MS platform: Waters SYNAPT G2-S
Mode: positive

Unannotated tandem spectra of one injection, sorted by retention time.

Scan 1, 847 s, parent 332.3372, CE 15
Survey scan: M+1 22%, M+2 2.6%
<peaks>
332.3362/100
240.2721/50
91.0553/22
241.2744/6
</peaks>

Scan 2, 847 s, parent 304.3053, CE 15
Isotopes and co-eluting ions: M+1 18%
<peaks>
304.3036/100
212.2411/58
91.0556/44
213.2433/10
121.0311/5
58.0653/4
198.8977/4
250.9783/4
264.2431/3
92.0592/3
65.0401/3
237.1884/2
178.1216/2
</peaks>

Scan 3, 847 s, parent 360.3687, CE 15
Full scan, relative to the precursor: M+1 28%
<peaks>
360.3683/100
268.3056/47
91.0556/12
269.3139/10
269.3071/7
220.1738/5
97.0663/4
333.3215/4
310.0482/4
142.1241/3
217.1650/3
212.0641/2
269.3000/2
</peaks>

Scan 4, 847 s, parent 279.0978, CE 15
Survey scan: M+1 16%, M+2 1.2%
<peaks>
201.0513/100
279.0948/85
201.0460/74
202.0515/23
95.0046/22
171.0399/21
183.0380/20
173.0537/19
147.8308/14
154.0821/13
115.0550/12
201.0809/12
128.0638/11
209.1421/11
129.0724/10
265.2110/8
203.0556/8
145.0195/7
147.0383/7
168.0459/7
205.0494/7
231.0533/7
120.0784/6
77.0376/6
227.0121/5
206.1930/5
</peaks>

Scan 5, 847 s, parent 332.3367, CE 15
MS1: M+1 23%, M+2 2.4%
<peaks>
332.3370/100
240.2724/50
91.0548/16
241.2768/6
92.0587/3
</peaks>

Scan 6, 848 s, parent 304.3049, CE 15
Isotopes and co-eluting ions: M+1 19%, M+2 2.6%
<peaks>
304.3065/100
212.2416/42
91.0554/30
213.2398/7
213.2461/4
250.9710/3
244.2165/3
249.9724/2
146.0879/2
248.9953/2
258.8811/2
169.0189/2
72.0890/2
151.1142/2
</peaks>

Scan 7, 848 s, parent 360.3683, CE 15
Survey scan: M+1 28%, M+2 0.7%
<peaks>
360.3675/100
268.3035/46
91.0545/15
269.3072/10
270.3136/5
238.2534/4
341.4166/3
347.8237/3
315.1743/3
343.3164/3
324.9858/2
270.2475/2
92.0591/2
267.9887/2
268.3286/2
</peaks>

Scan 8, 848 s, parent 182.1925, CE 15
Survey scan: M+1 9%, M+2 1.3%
<peaks>
100.1140/100
137.1090/69
153.1151/66
165.0694/57
182.1894/51
138.0740/43
96.0844/40
</peaks>

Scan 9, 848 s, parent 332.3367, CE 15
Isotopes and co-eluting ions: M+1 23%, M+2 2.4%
<peaks>
332.3367/100
240.2719/46
91.0545/13
241.2757/11
</peaks>

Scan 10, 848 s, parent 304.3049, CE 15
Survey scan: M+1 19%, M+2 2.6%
<peaks>
304.3065/100
212.2397/82
91.0547/45
213.2448/8
230.2521/6
214.2529/4
58.0646/4
150.1030/4
271.1469/4
289.2280/4
</peaks>

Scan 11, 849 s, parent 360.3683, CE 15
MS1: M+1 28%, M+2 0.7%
<peaks>
360.3679/100
268.3029/32
91.0543/16
254.2475/5
269.3049/3
146.0736/3
57.0673/2
254.2617/2
100.9588/2
298.9231/2
262.2206/2
185.0955/2
182.0605/2
213.0389/2
284.1470/2
207.1740/2
107.0869/2
92.0621/2
272.2592/1
</peaks>

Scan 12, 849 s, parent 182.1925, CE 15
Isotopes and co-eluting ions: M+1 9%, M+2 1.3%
<peaks>
83.0851/100
89.9535/97
182.1934/94
95.0641/74
121.0772/72
164.0465/56
144.0585/50
94.0410/47
</peaks>

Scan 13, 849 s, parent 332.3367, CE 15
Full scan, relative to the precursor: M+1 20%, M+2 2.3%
<peaks>
332.3369/100
240.2722/51
91.0546/26
241.2757/4
92.0581/3
</peaks>

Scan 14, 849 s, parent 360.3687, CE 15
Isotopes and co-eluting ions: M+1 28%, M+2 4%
<peaks>
360.3675/100
268.3037/52
91.0542/7
269.3051/5
188.0892/5
225.1867/4
124.0543/2
324.7921/2
328.0356/2
</peaks>

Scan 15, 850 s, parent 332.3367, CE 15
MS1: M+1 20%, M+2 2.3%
<peaks>
332.3368/100
240.2719/47
91.0547/18
241.2735/9
242.2823/2
92.0588/2
58.0652/2
</peaks>

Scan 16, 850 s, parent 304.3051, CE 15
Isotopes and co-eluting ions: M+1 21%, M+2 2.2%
<peaks>
304.3045/100
212.2417/67
91.0552/48
213.2464/4
210.1162/3
</peaks>

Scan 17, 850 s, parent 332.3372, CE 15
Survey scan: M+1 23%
<peaks>
332.3372/100
240.2722/55
91.0549/27
241.2751/13
92.0589/3
290.6994/2
</peaks>

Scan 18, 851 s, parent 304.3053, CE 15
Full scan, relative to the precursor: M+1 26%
<peaks>
304.3060/100
212.2402/40
91.0561/13
161.1328/3
214.2498/3
301.9430/3
213.2469/2
266.0740/2
290.2357/2
92.0566/2
</peaks>

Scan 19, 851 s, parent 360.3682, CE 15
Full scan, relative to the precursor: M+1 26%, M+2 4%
<peaks>
360.3675/100
268.3037/44
91.0548/19
153.1523/6
92.0587/5
269.3029/5
238.2517/5
91.0580/4
275.1019/3
345.2689/3
329.7616/3
97.0692/2
225.1855/2
</peaks>

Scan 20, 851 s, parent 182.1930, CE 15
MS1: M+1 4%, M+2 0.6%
<peaks>
83.0880/100
100.1131/37
154.1112/33
</peaks>

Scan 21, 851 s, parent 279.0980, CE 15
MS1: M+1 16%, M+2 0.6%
<peaks>
201.0504/100
279.0958/27
173.0542/16
202.0540/15
128.0654/9
154.0808/8
194.1042/7
172.0419/6
224.2078/5
171.0336/5
153.0765/5
</peaks>

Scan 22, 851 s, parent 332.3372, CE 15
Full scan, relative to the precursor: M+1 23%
<peaks>
332.3361/100
240.2724/37
91.0551/19
241.2756/7
</peaks>

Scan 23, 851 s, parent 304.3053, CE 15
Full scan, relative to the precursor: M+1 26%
<peaks>
304.3047/100
212.2397/73
91.0552/30
212.2449/27
213.2456/16
58.0657/9
243.0189/9
248.9959/6
280.0006/6
188.9421/5
116.1512/4
186.0816/4
267.0044/4
212.9560/3
214.0688/3
</peaks>

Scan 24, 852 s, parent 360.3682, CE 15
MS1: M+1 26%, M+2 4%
<peaks>
360.3690/100
268.3041/42
91.0558/14
269.3075/9
269.3008/5
254.2533/5
268.2284/2
213.1040/2
167.1037/2
266.8807/2
129.0737/2
</peaks>

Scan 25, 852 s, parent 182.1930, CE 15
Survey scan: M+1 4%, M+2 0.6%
<peaks>
182.1923/100
110.0730/59
110.0625/38
</peaks>

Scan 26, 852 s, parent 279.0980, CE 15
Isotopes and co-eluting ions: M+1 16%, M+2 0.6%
<peaks>
201.0494/100
279.0967/39
173.0552/19
202.0540/13
171.0393/9
203.1827/8
133.0229/7
154.0791/6
128.0678/6
145.9988/5
180.9082/5
248.9953/5
182.0990/4
</peaks>

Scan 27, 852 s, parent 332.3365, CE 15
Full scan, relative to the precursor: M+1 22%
<peaks>
332.3366/100
240.2722/47
91.0548/17
241.2756/12
</peaks>

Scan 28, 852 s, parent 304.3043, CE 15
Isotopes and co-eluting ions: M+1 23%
<peaks>
304.3036/100
212.2395/38
91.0552/25
212.2450/15
213.2441/14
289.2228/4
92.0569/3
121.0665/2
167.9700/2
243.9104/2
65.0395/2
147.1190/2
95.8838/2
105.0701/2
</peaks>

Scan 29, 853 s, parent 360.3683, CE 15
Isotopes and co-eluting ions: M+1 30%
<peaks>
360.3699/100
268.3050/66
91.0547/23
269.3079/23
119.0878/5
92.0587/5
106.0738/4
256.2720/3
130.1599/3
243.8968/3
263.1107/3
254.2553/3
</peaks>

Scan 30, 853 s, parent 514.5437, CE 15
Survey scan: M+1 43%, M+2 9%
<peaks>
514.5410/100
422.4835/35
240.2738/17
413.2792/5
423.4855/5
147.1030/4
466.3926/4
424.0107/4
462.4481/4
502.6773/4
424.4889/3
268.3029/3
310.7721/3
455.2511/3
112.0453/3
443.1963/3
154.0532/2
422.7021/2
423.4711/2
462.9869/2
209.1221/2
427.1611/2
</peaks>

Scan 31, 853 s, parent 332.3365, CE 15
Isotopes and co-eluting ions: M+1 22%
<peaks>
332.3361/100
240.2727/66
91.0552/22
241.2746/9
</peaks>

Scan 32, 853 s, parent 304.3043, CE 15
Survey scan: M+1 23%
<peaks>
304.3050/100
212.2399/31
91.0550/23
212.2443/18
92.0591/8
67.9810/4
250.9732/3
289.2344/3
227.7779/2
213.2474/2
205.0162/2
296.1791/2
129.1395/2
213.2400/2
240.9532/2
166.0654/1
92.1280/1
267.0051/1
</peaks>

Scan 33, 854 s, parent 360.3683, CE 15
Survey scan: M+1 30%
<peaks>
360.3684/100
268.3032/43
91.0544/19
269.3105/9
91.0580/5
217.1419/4
325.0013/4
148.0536/3
270.3087/3
269.3018/3
92.0600/2
162.0931/2
227.2022/2
196.0654/2
209.1947/2
270.2392/2
</peaks>

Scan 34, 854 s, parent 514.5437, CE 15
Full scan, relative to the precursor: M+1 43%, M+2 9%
<peaks>
514.5455/100
422.4776/25
240.2744/14
423.4756/9
424.4871/6
321.7812/6
241.2720/5
422.4916/5
307.1301/4
506.5435/3
448.1705/3
423.4896/3
336.2161/3
320.8156/2
254.1026/2
373.2271/2
384.0845/2
415.3256/2
218.8638/2
365.2722/2
375.9156/2
508.2983/2
249.1454/2
473.7224/2
220.8582/1
84.9441/1
268.8176/1
410.0951/1
</peaks>

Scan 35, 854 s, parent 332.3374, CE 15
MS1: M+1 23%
<peaks>
332.3369/100
240.2729/47
91.0549/21
241.2769/10
92.0582/3
</peaks>

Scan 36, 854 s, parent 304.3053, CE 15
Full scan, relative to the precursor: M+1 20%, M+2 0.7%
<peaks>
304.3056/100
91.0553/49
212.2404/36
213.2452/9
179.0346/4
246.1431/3
288.2660/3
186.0219/2
250.9654/2
201.1820/2
</peaks>

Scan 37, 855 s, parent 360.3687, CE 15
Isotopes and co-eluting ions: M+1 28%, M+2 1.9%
<peaks>
360.3681/100
268.3051/40
269.3078/22
91.0561/18
268.2969/10
270.2533/8
353.8243/3
332.1942/3
225.1913/3
91.0502/3
252.2397/2
65.0383/2
268.9070/2
220.1798/2
92.0580/2
277.0592/2
155.1087/2
</peaks>

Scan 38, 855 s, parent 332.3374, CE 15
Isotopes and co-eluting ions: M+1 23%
<peaks>
332.3364/100
240.2726/45
91.0551/15
241.2756/6
</peaks>

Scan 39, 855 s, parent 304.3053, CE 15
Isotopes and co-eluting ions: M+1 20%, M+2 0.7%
<peaks>
304.3059/100
212.2386/28
91.0549/20
283.2783/6
212.2479/5
213.2435/4
145.0689/3
68.9863/3
58.0648/3
122.0744/2
254.1536/2
292.1829/2
184.0774/2
124.1151/2
252.9487/2
285.7370/2
105.0724/2
138.8273/1
261.1843/1
285.9395/1
</peaks>

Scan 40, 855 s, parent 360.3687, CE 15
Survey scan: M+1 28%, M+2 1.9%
<peaks>
360.3703/100
268.3044/52
91.0554/25
269.3071/6
269.3136/3
340.6616/2
</peaks>

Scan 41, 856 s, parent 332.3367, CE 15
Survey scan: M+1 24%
<peaks>
332.3368/100
240.2721/51
91.0549/21
241.2757/15
92.0586/2
</peaks>

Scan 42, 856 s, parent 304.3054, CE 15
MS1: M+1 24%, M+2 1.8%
<peaks>
212.2414/100
304.3059/86
91.0552/52
92.0587/5
</peaks>

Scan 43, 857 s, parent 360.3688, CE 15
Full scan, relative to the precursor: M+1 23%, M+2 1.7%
<peaks>
360.3690/100
268.3062/37
91.0545/17
269.3015/4
327.9721/4
151.0986/3
269.1326/3
212.1497/2
95.0625/2
254.2494/2
97.0648/2
338.2153/2
149.1352/2
270.2445/2
128.1454/2
355.8695/2
288.8378/2
</peaks>

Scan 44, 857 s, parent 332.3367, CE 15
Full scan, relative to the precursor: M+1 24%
<peaks>
332.3370/100
240.2722/49
91.0553/23
241.2759/6
92.0596/2
</peaks>

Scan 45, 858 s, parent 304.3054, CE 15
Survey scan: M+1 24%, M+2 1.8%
<peaks>
304.3049/100
212.2404/37
91.0550/25
213.2439/14
92.0583/4
261.2690/3
160.1106/2
209.0940/2
261.1424/2
261.1173/2
214.2474/2
65.0382/2
266.9992/2
93.0630/2
58.0640/2
291.2516/2
219.2575/1
</peaks>

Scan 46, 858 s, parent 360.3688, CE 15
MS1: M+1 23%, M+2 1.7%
<peaks>
360.3676/100
268.3033/32
269.3058/8
91.0561/8
325.3176/3
129.0699/3
268.8925/2
256.2660/2
123.0944/2
238.0882/2
220.9198/2
221.0498/2
183.1031/1
195.0906/1
327.9780/1
302.2850/1
</peaks>

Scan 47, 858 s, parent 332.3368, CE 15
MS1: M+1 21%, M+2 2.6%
<peaks>
332.3365/100
240.2726/49
91.0546/18
241.2763/13
92.0592/6
</peaks>

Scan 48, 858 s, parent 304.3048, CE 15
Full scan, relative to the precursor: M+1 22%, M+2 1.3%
<peaks>
212.2405/100
304.3035/94
91.0559/20
177.2079/8
213.2433/7
106.0650/7
92.0581/7
285.7541/6
135.0927/6
251.1214/6
216.7746/5
212.0406/5
222.9426/4
259.7662/4
</peaks>

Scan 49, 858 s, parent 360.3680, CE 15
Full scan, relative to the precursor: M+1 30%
<peaks>
360.3685/100
268.3048/79
269.3045/10
91.0544/8
296.1057/5
225.1895/3
</peaks>

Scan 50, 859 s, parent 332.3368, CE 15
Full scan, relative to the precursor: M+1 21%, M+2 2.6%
<peaks>
332.3367/100
240.2721/45
91.0555/12
241.2773/5
241.2721/2
</peaks>

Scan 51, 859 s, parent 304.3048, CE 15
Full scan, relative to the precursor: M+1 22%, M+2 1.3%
<peaks>
304.3049/100
212.2398/50
91.0551/28
213.2445/12
267.0008/5
213.2370/4
58.0656/3
234.1336/3
205.0866/2
</peaks>
